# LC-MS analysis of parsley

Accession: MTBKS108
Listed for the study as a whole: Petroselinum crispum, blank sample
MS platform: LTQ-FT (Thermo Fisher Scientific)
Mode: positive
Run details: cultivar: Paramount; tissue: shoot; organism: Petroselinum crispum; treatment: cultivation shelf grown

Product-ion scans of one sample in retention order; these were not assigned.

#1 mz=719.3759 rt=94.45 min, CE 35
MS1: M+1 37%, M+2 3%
369.116:17 387.372:20 405.341:30 423.257:17 469.212:12 507.250:100 584.355:15 675.378:25 700.572:44 701.542:23

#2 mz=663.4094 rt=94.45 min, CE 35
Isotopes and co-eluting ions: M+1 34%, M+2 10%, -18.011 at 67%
463.551:31 501.427:36 519.550:42 533.297:42 607.488:55 616.835:31 619.581:29 627.634:44 644.672:39 645.496:100

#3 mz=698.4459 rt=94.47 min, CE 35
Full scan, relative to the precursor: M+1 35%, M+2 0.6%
307.369:4 409.429:5 483.485:6 501.490:100 645.438:47 663.397:14 679.560:6

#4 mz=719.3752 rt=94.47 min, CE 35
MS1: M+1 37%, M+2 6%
302.918:24 333.299:17 369.346:15 386.806:15 405.213:46 423.383:19 469.217:14 507.338:100 584.543:17 700.629:51

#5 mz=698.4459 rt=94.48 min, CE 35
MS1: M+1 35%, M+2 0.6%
483.450:27 487.355:16 501.547:100 584.759:13 645.438:70 663.284:22 667.293:13 669.561:18 680.593:23 681.548:47

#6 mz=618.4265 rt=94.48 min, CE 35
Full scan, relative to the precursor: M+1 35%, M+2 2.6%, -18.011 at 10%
221.070:22 225.036:14 233.234:12 255.200:13 431.260:25 490.500:16 581.639:24 582.528:58 599.571:100 600.512:50

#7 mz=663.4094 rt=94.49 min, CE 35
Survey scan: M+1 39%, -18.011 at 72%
501.416:31 533.214:20 551.097:17 590.602:19 603.455:20 607.600:40 626.661:29 627.510:23 644.776:74 645.612:100

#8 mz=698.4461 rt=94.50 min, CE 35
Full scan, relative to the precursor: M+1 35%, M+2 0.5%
310.333:7 409.399:11 487.488:11 501.388:100 564.658:8 592.664:7 645.542:35 663.599:7 679.654:7 680.607:15

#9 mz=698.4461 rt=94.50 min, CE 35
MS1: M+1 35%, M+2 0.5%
389.435:5 483.417:8 487.424:12 501.487:100 543.914:4 645.526:48 662.911:10 663.568:9 680.623:19 681.599:21

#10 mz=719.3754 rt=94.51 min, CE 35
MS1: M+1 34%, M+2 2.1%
369.330:13 387.462:13 403.311:9 405.428:14 507.409:100 584.426:22 656.108:10 683.122:10 700.482:82 701.534:19

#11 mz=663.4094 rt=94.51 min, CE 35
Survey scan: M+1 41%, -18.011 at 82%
267.316:27 411.301:24 491.558:50 501.269:27 603.078:39 607.375:51 609.590:26 621.306:26 627.772:24 644.856:100

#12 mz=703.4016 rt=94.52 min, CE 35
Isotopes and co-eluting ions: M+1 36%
453.290:26 491.356:100
